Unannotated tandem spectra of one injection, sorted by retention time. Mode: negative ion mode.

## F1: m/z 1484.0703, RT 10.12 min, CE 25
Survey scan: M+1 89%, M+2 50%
(140.011; 5) (253.217; 6) (255.233; 28) (259.244; 6) (281.248; 75) (283.264; 42) (303.233; 100) (480.310; 12) (716.524; 52) (766.539; 73)

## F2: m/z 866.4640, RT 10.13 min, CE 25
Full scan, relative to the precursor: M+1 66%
(141.959; 13) (179.892; 10) (196.894; 13) (283.265; 29) (303.232; 23) (546.230; 22) (806.420; 54) (806.595; 14) (848.452; 23) (866.464; 100)

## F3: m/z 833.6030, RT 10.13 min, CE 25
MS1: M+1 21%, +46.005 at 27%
(279.233; 57) (280.236; 78) (281.239; 44) (282.242; 12) (283.264; 20) (284.268; 27) (285.271; 15) (771.567; 7) (772.576; 10) (773.580; 100)

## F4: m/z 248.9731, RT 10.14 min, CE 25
(248.912; 1) (248.973; 100) (249.036; 1) (249.148; 1)

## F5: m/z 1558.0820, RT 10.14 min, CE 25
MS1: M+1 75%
(283.267; 56) (284.269; 9) (303.233; 100) (304.236; 22) (327.232; 38) (480.310; 15) (766.540; 47) (767.544; 22) (768.547; 11) (790.539; 46)

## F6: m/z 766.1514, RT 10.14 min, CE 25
(259.243; 7) (283.264; 40) (303.233; 100) (480.310; 9)

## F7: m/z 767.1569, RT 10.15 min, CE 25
(140.011; 5) (259.243; 7) (283.264; 47) (284.267; 21) (303.233; 100) (304.236; 58) (480.310; 8) (481.313; 6)

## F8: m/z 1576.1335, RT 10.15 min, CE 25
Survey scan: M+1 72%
(259.243; 4) (283.264; 37) (301.202; 4) (301.245; 4) (303.233; 100) (480.310; 8) (766.539; 65)

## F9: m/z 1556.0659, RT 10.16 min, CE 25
(283.264; 42) (284.266; 5) (303.233; 100) (304.236; 9) (305.239; 5) (480.308; 9) (766.539; 54) (768.545; 6) (769.550; 6) (1556.050; 5)

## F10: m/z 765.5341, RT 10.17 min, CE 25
(259.243; 7) (283.264; 39) (303.233; 100) (480.310; 9)

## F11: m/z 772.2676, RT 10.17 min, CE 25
(279.233; 83) (280.237; 100) (281.242; 31) (283.265; 32) (284.268; 45) (285.271; 24) (301.234; 39) (304.237; 22) (564.537; 43) (726.587; 60)

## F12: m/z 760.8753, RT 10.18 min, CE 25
(110.944; 97) (116.399; 94) (201.029; 98) (201.366; 89) (290.438; 100)

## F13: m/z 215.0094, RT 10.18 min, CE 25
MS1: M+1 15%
(214.961; 1) (215.009; 100) (215.058; 1) (215.071; 1) (215.128; 1)

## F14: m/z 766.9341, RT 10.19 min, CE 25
(259.243; 7) (283.264; 44) (303.233; 100) (304.236; 6) (480.309; 10)

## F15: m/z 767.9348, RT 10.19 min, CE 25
(140.011; 5) (196.037; 4) (259.243; 7) (260.246; 6) (283.264; 46) (284.267; 34) (303.233; 100) (304.236; 86) (480.309; 7) (481.312; 8)

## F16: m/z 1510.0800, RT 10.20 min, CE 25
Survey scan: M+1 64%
(259.243; 6) (279.233; 14) (281.248; 100) (283.264; 42) (303.233; 93) (307.264; 5) (478.296; 5) (480.309; 10) (742.540; 56) (766.540; 70)

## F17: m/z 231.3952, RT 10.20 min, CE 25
(99.925; 48) (100.932; 13) (115.920; 65) (116.928; 25) (143.951; 27) (144.923; 30) (157.930; 11) (175.942; 40) (186.934; 25) (187.941; 100)

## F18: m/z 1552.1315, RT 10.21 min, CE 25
(259.243; 6) (283.264; 39) (303.233; 100) (480.311; 9) (766.540; 77)

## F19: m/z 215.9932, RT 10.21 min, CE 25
(144.008; 2) (215.993; 100)

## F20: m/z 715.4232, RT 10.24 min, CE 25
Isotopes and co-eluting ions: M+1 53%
(99.925; 10) (115.920; 33) (116.928; 7) (255.232; 6) (279.233; 19) (280.236; 12) (379.158; 100) (435.186; 7)

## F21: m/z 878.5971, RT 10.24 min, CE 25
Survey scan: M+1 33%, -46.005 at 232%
(224.069; 1) (229.196; 1) (283.237; 3) (283.270; 13) (303.234; 2) (327.233; 26) (508.340; 4) (818.570; 24) (878.604; 100)

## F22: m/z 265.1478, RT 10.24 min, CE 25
(96.959; 6) (265.148; 100)

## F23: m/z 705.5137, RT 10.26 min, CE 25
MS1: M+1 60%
(82.796; 15) (98.264; 16) (110.253; 16) (111.367; 14) (115.573; 17) (279.232; 100) (301.212; 44)

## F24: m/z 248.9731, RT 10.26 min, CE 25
(248.911; 1) (248.973; 100) (249.033; 1) (249.149; 1)

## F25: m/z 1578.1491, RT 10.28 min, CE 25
(259.243; 6) (283.264; 40) (303.233; 100) (480.310; 10) (766.540; 73)

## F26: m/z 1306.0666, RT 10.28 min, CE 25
(259.243; 4) (283.264; 41) (284.267; 12) (301.209; 4) (303.233; 100) (304.236; 33) (480.308; 7) (766.541; 43) (767.544; 51)

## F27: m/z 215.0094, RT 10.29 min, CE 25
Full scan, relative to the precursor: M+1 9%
(215.009; 100) (215.048; 1) (215.058; 1) (215.128; 1)

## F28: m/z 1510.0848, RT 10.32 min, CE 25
(140.011; 4) (259.243; 6) (279.233; 97) (283.264; 72) (303.233; 100) (480.309; 15) (742.540; 58) (766.540; 68)

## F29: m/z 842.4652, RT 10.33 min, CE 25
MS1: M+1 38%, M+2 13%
(141.959; 12) (196.895; 16) (279.233; 26) (283.270; 18) (327.233; 30) (774.546; 31) (782.420; 62) (782.621; 30) (824.453; 13) (842.465; 100)

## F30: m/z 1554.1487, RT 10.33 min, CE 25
(279.233; 100) (283.264; 33) (480.308; 6) (742.540; 65)

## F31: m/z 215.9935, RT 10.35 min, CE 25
(144.008; 2) (215.993; 100)

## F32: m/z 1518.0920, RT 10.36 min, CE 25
(279.233; 100) (280.236; 27) (283.265; 25) (327.233; 65) (328.236; 23) (464.315; 19) (742.538; 39) (743.542; 37) (774.544; 52) (775.548; 55)

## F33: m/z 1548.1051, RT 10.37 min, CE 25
(279.233; 100) (283.240; 13) (283.265; 23) (297.280; 38) (303.232; 9) (327.233; 60) (480.312; 7) (494.327; 12) (742.540; 60) (804.555; 72)

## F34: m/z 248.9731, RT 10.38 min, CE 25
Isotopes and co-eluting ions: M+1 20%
(248.973; 100) (249.035; 1) (249.149; 1)

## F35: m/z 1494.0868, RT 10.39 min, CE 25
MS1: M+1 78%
(279.233; 79) (283.265; 26) (301.209; 9) (331.264; 100) (436.284; 12) (480.309; 4) (742.538; 56) (750.544; 69)

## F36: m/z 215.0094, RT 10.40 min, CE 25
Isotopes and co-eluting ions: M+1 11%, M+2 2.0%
(215.009; 100) (215.059; 1) (215.128; 1)

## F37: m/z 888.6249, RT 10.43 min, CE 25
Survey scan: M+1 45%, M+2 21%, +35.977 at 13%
(98.735; 3) (222.149; 1) (222.176; 1) (888.624; 100)

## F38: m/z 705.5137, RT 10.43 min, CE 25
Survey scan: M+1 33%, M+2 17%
(255.233; 100) (256.236; 67) (269.248; 10) (277.218; 26) (279.234; 29) (281.248; 52) (301.225; 13) (414.397; 9) (467.334; 10) (684.977; 10)

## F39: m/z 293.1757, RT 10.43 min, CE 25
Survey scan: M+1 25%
(193.159; 15) (220.147; 18) (221.154; 75) (236.105; 100) (249.186; 8) (293.178; 59)

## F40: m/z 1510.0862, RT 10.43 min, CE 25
(279.233; 100) (280.235; 27) (283.264; 71) (284.266; 18) (303.233; 98) (304.236; 35) (742.539; 46) (743.543; 45) (766.540; 52) (767.541; 59)

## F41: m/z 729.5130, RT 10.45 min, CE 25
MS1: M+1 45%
(117.036; 9) (168.044; 7) (255.233; 61) (279.233; 19) (280.236; 14) (283.242; 31) (301.231; 11) (327.233; 100) (355.265; 11) (373.277; 8)

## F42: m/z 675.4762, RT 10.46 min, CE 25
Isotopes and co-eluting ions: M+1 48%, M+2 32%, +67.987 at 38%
(110.937; 30) (164.829; 32) (301.228; 100) (375.840; 35)

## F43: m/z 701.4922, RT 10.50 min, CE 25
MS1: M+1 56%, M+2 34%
(91.927; 12) (140.011; 19) (255.232; 32) (281.249; 100) (282.251; 63) (283.266; 18) (440.059; 14) (467.459; 14)

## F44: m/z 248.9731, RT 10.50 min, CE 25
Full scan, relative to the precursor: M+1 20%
(112.984; 1) (248.973; 100)

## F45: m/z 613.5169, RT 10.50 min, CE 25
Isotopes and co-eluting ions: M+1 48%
(90.578; 45) (120.021; 53) (139.537; 39) (161.307; 50) (180.385; 46) (234.721; 50) (301.232; 100) (481.301; 74)

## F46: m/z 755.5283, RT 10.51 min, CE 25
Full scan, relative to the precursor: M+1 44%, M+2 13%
(117.035; 11) (279.231; 6) (280.236; 6) (281.249; 100) (283.243; 15) (327.232; 62) (331.264; 10) (332.266; 18) (333.269; 18) (399.294; 5)

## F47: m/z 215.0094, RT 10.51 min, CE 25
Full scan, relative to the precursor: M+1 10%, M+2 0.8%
(214.960; 1) (215.009; 100) (215.127; 1)

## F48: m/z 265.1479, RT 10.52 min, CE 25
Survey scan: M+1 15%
(96.959; 6) (265.148; 100)

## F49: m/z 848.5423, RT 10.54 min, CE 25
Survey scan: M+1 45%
(140.011; 5) (280.237; 7) (281.240; 4) (297.280; 40) (301.240; 7) (303.233; 100) (327.232; 15) (494.326; 13) (780.556; 68) (788.605; 15)

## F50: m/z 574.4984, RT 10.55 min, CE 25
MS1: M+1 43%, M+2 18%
(82.770; 98) (96.995; 98) (156.772; 95) (293.672; 96) (294.104; 88) (301.224; 100)

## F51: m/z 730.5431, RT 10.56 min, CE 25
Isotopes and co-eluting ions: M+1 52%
(255.233; 49) (269.249; 26) (281.249; 82) (295.264; 100) (452.277; 4) (730.550; 74)

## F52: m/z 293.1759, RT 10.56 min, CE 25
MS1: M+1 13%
(193.159; 14) (220.147; 20) (221.154; 78) (236.105; 100) (249.186; 8) (293.178; 64)

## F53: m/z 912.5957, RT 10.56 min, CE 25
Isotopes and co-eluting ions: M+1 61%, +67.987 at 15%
(112.985; 100) (301.235; 9) (303.232; 5)

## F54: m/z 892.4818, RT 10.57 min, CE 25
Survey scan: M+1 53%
(228.151; 17) (283.264; 30) (303.233; 27) (329.250; 21) (357.281; 20) (546.232; 44) (832.436; 50) (832.640; 60) (874.468; 37) (892.472; 100)

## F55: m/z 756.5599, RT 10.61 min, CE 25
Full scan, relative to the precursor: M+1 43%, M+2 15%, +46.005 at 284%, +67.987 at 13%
(279.233; 100) (281.248; 16) (295.263; 18) (297.279; 27) (307.261; 5) (494.324; 5) (756.555; 40)

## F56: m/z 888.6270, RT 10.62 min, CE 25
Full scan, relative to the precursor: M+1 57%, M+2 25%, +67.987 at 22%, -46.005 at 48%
(96.959; 1) (279.233; 4) (301.205; 5) (301.246; 3) (408.850; 1) (409.124; 1) (658.101; 1) (756.555; 3) (802.144; 1) (888.624; 100)

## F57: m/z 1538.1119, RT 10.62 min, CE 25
(283.264; 35) (303.232; 10) (305.248; 100) (480.310; 7) (767.540; 4) (768.554; 62)

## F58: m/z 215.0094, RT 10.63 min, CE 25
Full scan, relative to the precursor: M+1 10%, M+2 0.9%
(214.961; 1) (215.009; 100) (215.049; 1) (215.058; 1) (215.128; 1)

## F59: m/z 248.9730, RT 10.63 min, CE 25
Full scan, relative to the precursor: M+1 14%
(248.911; 1) (248.973; 100) (249.022; 1) (249.034; 1) (249.150; 1)

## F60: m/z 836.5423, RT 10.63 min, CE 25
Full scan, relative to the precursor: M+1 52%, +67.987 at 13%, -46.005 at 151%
(283.264; 37) (305.248; 100) (480.310; 6) (749.511; 4) (768.555; 60)

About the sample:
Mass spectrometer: Thermo Q Exactive Plus Orbitrap
Study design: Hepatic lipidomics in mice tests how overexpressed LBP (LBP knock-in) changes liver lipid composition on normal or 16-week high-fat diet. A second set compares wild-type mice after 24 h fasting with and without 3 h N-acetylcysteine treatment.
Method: negative mode, reversed phase C18
Run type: pooled QC
Sample: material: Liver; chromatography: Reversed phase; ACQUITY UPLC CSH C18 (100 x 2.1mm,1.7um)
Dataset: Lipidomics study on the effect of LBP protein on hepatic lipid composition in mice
